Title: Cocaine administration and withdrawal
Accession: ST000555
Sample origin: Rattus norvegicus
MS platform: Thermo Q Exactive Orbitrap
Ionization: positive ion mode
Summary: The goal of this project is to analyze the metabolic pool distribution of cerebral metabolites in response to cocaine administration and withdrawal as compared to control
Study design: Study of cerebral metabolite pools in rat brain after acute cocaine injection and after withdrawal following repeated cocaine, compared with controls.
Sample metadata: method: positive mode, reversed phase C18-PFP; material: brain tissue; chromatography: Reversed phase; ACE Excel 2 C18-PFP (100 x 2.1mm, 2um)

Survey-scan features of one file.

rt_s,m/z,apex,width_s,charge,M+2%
351,865.3,2.4e4,5,-,-
351,901.6,2.3e4,7,-,-
351,820.4,1.0e5,20,-,-
351,640.1,6.9e4,4,-,-
351,602.4,4.5e4,4,-,-
351,284.4,3.8e4,2,-,-
351,408.3,3.5e4,5,-,-
351,852.8,3.1e4,4,1,-
351,758.4,3.1e4,6,-,-
351,663.5,3.1e4,5,1,-
351,792.8,2.8e4,3,-,-
351,698.4,2.8e4,4,1,-
351,551.5,2.5e4,5,1,-
351,635.5,2.4e4,5,-,-
351,597.3,2.3e4,5,-,-
351,492.2,2.3e4,6,-,-
351,905.8,2.3e4,5,-,-
352,416.8,8.0e4,3,-,-
352,815.7,6.8e4,2,1,-
352,405.7,6.3e4,2,1,-
352,873.4,5.6e4,3,-,-
352,809.7,5.0e4,3,-,-
352,607.7,4.6e4,3,-,-
352,632.4,3.3e4,9,-,-
352,793.4,3.2e4,2,1,-
352,397.2,3.1e4,4,-,-
352,358.7,2.9e4,4,-,-
352,577.3,2.7e4,9,-,-
352,823.5,2.2e4,3,-,-
352,233.3,2.2e4,22,-,-
352,946.5,2.2e4,7,-,-
352,167.1,1.0e5,23,-,-
352,609.4,6.1e4,30,-,-
352,610.4,6.0e4,11,-,-
352,712.3,2.5e4,4,-,-
352,970.6,2.3e4,3,-,-
352,400.1,2.2e4,7,-,-
353,370.5,1.1e5,5,-,-
353,889.6,3.8e4,3,-,-
353,373.0,3.7e4,4,-,-
353,826.7,2.2e4,6,-,-
353,478.5,2.1e4,4,-,-
353,621.2,6.2e4,2,1,-
353,696.6,5.9e4,10,-,-
353,851.7,5.2e4,5,-,-
353,912.6,3.8e4,2,-,-
353,618.7,3.6e4,2,-,-
353,845.8,3.6e4,10,-,-
353,623.3,3.4e4,3,1,-
353,976.9,5.9e4,3,-,-
353,716.3,5.0e4,5,1,-
353,613.8,5.0e4,5,-,-
353,160.4,4.4e4,7,-,-
353,619.5,4.4e4,4,-,-
353,603.4,3.9e4,5,-,-
353,632.7,3.2e4,2,-,-
353,601.6,2.8e4,11,-,-
353,631.9,2.8e4,4,-,-
353,492.7,2.8e4,5,-,-
353,802.8,2.7e4,6,-,-
353,782.6,2.6e4,4,-,-
353,731.2,2.4e4,6,-,-
353,445.5,2.2e4,4,-,-
353,922.7,2.1e4,12,-,-
354,371.2,6.1e4,5,-,-
354,375.4,5.6e4,3,-,-
354,368.7,4.6e4,20,-,-
354,737.7,4.0e4,2,-,-
354,359.2,7.6e4,2,-,-
354,393.3,6.8e4,3,1,-
354,750.7,6.4e4,2,1,27
354,762.5,3.4e4,7,-,-
355,639.6,2.9e4,4,-,-
355,268.8,2.6e4,12,-,-
355,911.6,2.6e4,7,-,-
356,145.2,9.0e4,5,-,-
356,114.2,6.0e4,4,-,-
356,282.8,5.2e4,4,-,-
356,234.1,3.5e4,5,-,-
356,157.2,2.3e4,18,-,-
356,216.4,2.2e4,3,-,-
356,402.2,2.2e4,4,-,-
357,268.3,2.9e4,5,-,-
357,166.1,2.8e4,4,-,-
357,251.1,2.4e4,22,-,-
357,614.4,2.2e4,4,-,-
358,882.4,6.9e4,2,1,-
358,774.8,2.3e4,2,-,-
358,288.8,6.6e4,2,-,-
358,452.7,3.6e4,6,-,-
358,468.1,2.6e4,4,-,-
358,433.2,2.3e4,3,-,-
359,408.6,7.5e4,3,-,-
359,459.3,5.1e4,2,-,-
359,882.0,5.0e4,7,-,-
359,891.6,4.2e4,4,-,-
359,593.7,3.8e4,4,-,-
359,485.1,3.1e4,5,-,-
359,185.1,1.0e5,3,-,-
359,153.2,8.1e4,2,-,-
359,495.2,6.8e4,4,-,-
359,611.6,5.8e4,4,1,-
359,880.9,4.1e4,3,-,-
359,857.0,2.7e4,2,-,-
359,422.5,2.7e4,8,-,-
359,854.8,2.6e4,3,1,-
359,728.7,2.3e4,4,-,-
359,858.6,2.3e4,5,-,-
359,947.7,6.5e4,3,-,-
359,762.6,5.2e4,4,-,-
359,674.6,4.9e4,3,-,-
359,681.0,4.9e4,3,-,-
359,799.2,4.6e4,2,-,-
359,634.6,4.1e4,4,-,-
359,930.4,3.8e4,3,1,-
359,887.5,3.8e4,3,-,-
359,946.3,3.7e4,3,-,-
359,798.2,3.4e4,3,-,-
359,920.4,3.3e4,5,-,-
359,510.4,3.1e4,5,-,-
359,994.8,2.8e4,2,-,-
359,926.1,2.8e4,3,-,-
359,885.6,2.7e4,4,-,-
359,888.9,2.7e4,5,-,-
359,725.3,2.2e4,4,-,-
360,409.2,9.3e4,4,-,-
360,902.0,8.7e4,2,1,-
360,826.1,8.5e4,3,-,-
360,947.0,7.1e4,3,-,-
360,510.1,6.7e4,3,1,-
360,682.1,5.9e4,3,-,-
360,483.9,5.1e4,3,-,-
360,627.2,4.7e4,2,-,-
360,960.7,4.7e4,3,-,-
360,743.4,4.6e4,2,-,-
360,712.0,4.5e4,2,-,-
360,800.5,4.2e4,4,-,-
360,801.1,4.0e4,5,-,-
360,937.2,4.0e4,3,-,-
360,890.2,3.6e4,3,1,-
360,888.5,3.5e4,3,-,-
360,430.4,3.3e4,3,-,-
360,905.0,3.2e4,3,-,-
360,764.2,3.1e4,3,1,-
360,422.1,3.0e4,4,-,-
360,874.9,2.9e4,3,-,-
360,512.3,2.7e4,3,-,-
360,645.3,2.6e4,3,-,-
360,512.9,2.6e4,3,-,-
360,703.8,2.5e4,3,-,-
360,711.3,2.5e4,3,-,-
360,745.5,2.4e4,2,-,-
360,539.7,2.3e4,5,-,-
360,928.9,2.3e4,3,-,-
360,921.8,2.1e4,4,-,-
360,428.6,9.6e4,2,1,-
360,438.8,8.9e4,3,-,-
360,694.5,8.8e4,3,1,-
360,686.9,7.5e4,2,-,-
360,528.6,6.9e4,3,1,-
360,440.2,5.8e4,5,-,-
360,533.6,4.8e4,3,-,-
360,535.5,4.8e4,3,-,-
360,534.6,4.7e4,3,-,-
360,536.5,4.1e4,4,-,-
360,532.5,4.1e4,4,-,-
360,633.3,3.6e4,3,-,-
360,530.3,3.6e4,3,-,-
360,908.2,3.4e4,3,-,-
360,673.1,3.3e4,4,-,-
360,881.5,3.3e4,4,-,-
360,526.4,3.2e4,3,-,-
360,751.4,3.1e4,3,1,-
360,865.6,3.1e4,2,-,-
360,500.0,3.0e4,4,-,-
360,660.0,2.7e4,2,-,-
360,757.9,2.7e4,3,-,-
360,976.1,2.6e4,3,-,-
360,685.1,2.5e4,2,-,-
360,676.0,2.5e4,3,-,-
360,414.8,2.5e4,3,-,-
360,467.8,2.5e4,4,-,-
360,784.2,2.3e4,3,-,-
360,841.8,2.3e4,3,-,-
360,730.4,2.3e4,7,-,-
360,490.0,2.2e4,4,-,-
361,202.9,5.1e4,2,-,-
361,413.6,5.0e4,3,-,-
361,324.9,3.8e4,6,-,-
361,786.7,3.5e4,3,1,-
361,533.2,3.5e4,2,-,-
361,742.1,3.3e4,5,-,-
361,577.3,3.2e4,4,-,-
361,631.1,2.9e4,4,-,-
361,893.2,2.7e4,3,-,-
361,483.0,2.6e4,7,-,-
361,640.5,2.5e4,5,-,-
361,794.4,2.3e4,6,-,-
361,939.2,2.3e4,6,-,-
361,749.3,2.3e4,3,-,-
